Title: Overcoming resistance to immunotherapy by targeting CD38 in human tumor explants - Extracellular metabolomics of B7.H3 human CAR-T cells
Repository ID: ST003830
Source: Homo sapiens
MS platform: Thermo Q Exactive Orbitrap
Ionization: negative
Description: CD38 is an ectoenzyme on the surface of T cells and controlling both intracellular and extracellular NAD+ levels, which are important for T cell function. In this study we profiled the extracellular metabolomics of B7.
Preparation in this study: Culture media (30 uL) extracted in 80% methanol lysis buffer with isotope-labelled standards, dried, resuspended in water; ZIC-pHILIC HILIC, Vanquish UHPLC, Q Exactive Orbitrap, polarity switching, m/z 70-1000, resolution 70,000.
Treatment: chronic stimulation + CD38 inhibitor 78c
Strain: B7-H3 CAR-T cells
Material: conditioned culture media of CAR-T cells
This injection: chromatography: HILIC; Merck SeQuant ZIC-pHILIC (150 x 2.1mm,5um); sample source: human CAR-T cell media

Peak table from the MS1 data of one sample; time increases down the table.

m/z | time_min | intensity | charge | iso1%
307.151 | 11.84 | 1.3e6 | - | -
390.981 | 11.84 | 6.2e5 | 1 | 15
187.024 | 11.84 | 2.4e5 | - | -
310.902 | 11.84 | 1.9e5 | 1 | 19
236.023 | 11.84 | 1.8e5 | - | -
389.985 | 11.84 | 1.8e5 | - | -
292.891 | 11.84 | 1.6e5 | - | -
166.975 | 11.84 | 1.6e5 | - | -
209.030 | 11.86 | 1.4e6 | 1 | 7
312.007 | 11.86 | 4.9e5 | - | -
162.960 | 11.86 | 2.1e5 | - | -
308.154 | 11.90 | 1.8e5 | - | -
345.057 | 11.92 | 3.8e5 | 1 | 16
262.952 | 11.94 | 8.2e5 | - | -
340.930 | 11.94 | 6.0e5 | 1 | 16
305.062 | 11.94 | 3.9e5 | 1 | 15
150.962 | 11.94 | 2.7e5 | - | -
617.153 | 11.96 | 6.1e5 | 1 | 22
308.072 | 11.96 | 2.1e5 | - | -
208.946 | 11.96 | 1.6e5 | - | -
348.916 | 11.98 | 5.6e5 | 1 | 24
88.990 | 11.98 | 3.8e5 | - | -
219.062 | 11.98 | 2.5e5 | - | -
444.904 | 11.98 | 2.1e5 | - | -
272.935 | 11.98 | 2.1e5 | - | -
384.937 | 11.98 | 1.6e5 | 1 | 31
313.949 | 11.98 | 1.6e5 | - | -
289.948 | 12.00 | 1.2e6 | 1 | 13
290.946 | 12.00 | 8.9e5 | 1 | 7
312.942 | 12.00 | 7.5e5 | - | -
269.942 | 12.00 | 7.1e5 | - | -
132.995 | 12.00 | 7.0e5 | - | -
148.954 | 12.00 | 6.4e5 | - | -
365.930 | 12.00 | 4.9e5 | - | -
138.987 | 12.00 | 4.6e5 | - | -
424.919 | 12.00 | 4.2e5 | - | -
128.968 | 12.00 | 3.5e5 | 1 | 13
314.945 | 12.00 | 3.5e5 | 1 | 18
263.051 | 12.00 | 3.2e5 | - | -
271.938 | 12.00 | 2.9e5 | 1 | 22
192.961 | 12.00 | 2.8e5 | - | -
186.964 | 12.00 | 2.7e5 | - | -
648.875 | 12.00 | 2.5e5 | - | -
402.925 | 12.00 | 1.9e5 | - | -
216.939 | 12.00 | 1.8e5 | - | -
131.998 | 12.00 | 1.7e5 | - | -
88.992 | 12.00 | 1.5e5 | - | -
347.920 | 12.00 | 1.5e5 | - | -
391.926 | 12.00 | 1.5e5 | - | -
110.970 | 12.02 | 1.6e6 | - | -
298.916 | 12.02 | 4.0e5 | - | -
211.971 | 12.02 | 3.2e5 | - | -
228.920 | 12.02 | 2.8e5 | - | -
202.941 | 12.02 | 2.4e5 | - | -
320.924 | 12.02 | 2.1e5 | - | -
322.949 | 12.02 | 1.7e5 | - | -
204.979 | 12.02 | 1.5e5 | - | -
392.923 | 12.06 | 2.7e5 | - | -
320.914 | 12.06 | 2.1e5 | - | -
247.056 | 12.06 | 1.5e5 | - | -
208.937 | 12.08 | 7.7e5 | - | -
98.967 | 12.10 | 2.2e5 | - | -
328.886 | 12.10 | 1.7e5 | - | -
194.940 | 12.10 | 1.6e5 | - | -
374.898 | 12.12 | 1.6e5 | - | -
111.008 | 12.14 | 1.2e6 | - | -
293.051 | 12.14 | 3.8e5 | 1 | 17
217.035 | 12.14 | 3.6e5 | - | -
330.891 | 12.14 | 3.5e5 | 1 | 23
254.911 | 12.14 | 3.1e5 | - | -
348.902 | 12.14 | 3.0e5 | - | -
576.757 | 12.14 | 2.4e5 | - | -
221.154 | 12.14 | 2.0e5 | - | -
294.886 | 12.14 | 1.6e5 | - | -
237.124 | 12.16 | 1.2e6 | 1 | 15
253.914 | 12.16 | 3.3e5 | - | -
391.018 | 12.16 | 3.2e5 | - | -
175.937 | 12.16 | 2.7e5 | - | -
136.940 | 12.16 | 1.8e5 | - | -
218.905 | 12.18 | 8.6e5 | - | -
97.959 | 12.18 | 6.1e5 | - | -
352.832 | 12.18 | 4.3e5 | - | -
134.916 | 12.18 | 3.3e5 | - | -
135.045 | 12.18 | 3.2e5 | - | -
176.933 | 12.18 | 2.9e5 | - | -
434.812 | 12.18 | 2.5e5 | - | -
204.998 | 12.18 | 2.2e5 | - | -
290.087 | 12.18 | 1.6e5 | - | -
176.916 | 12.20 | 7.6e5 | - | -
314.876 | 12.20 | 6.6e5 | - | -
195.926 | 12.20 | 6.5e5 | - | -
292.894 | 12.20 | 4.3e5 | - | -
236.883 | 12.20 | 3.7e5 | - | -
254.894 | 12.20 | 3.7e5 | - | -
268.996 | 12.20 | 3.3e5 | - | -
472.781 | 12.20 | 3.2e5 | - | -
276.875 | 12.20 | 1.6e5 | - | -
189.040 | 12.20 | 1.6e5 | - | -
196.885 | 12.20 | 1.5e5 | - | -
217.908 | 12.20 | 1.5e5 | - | -
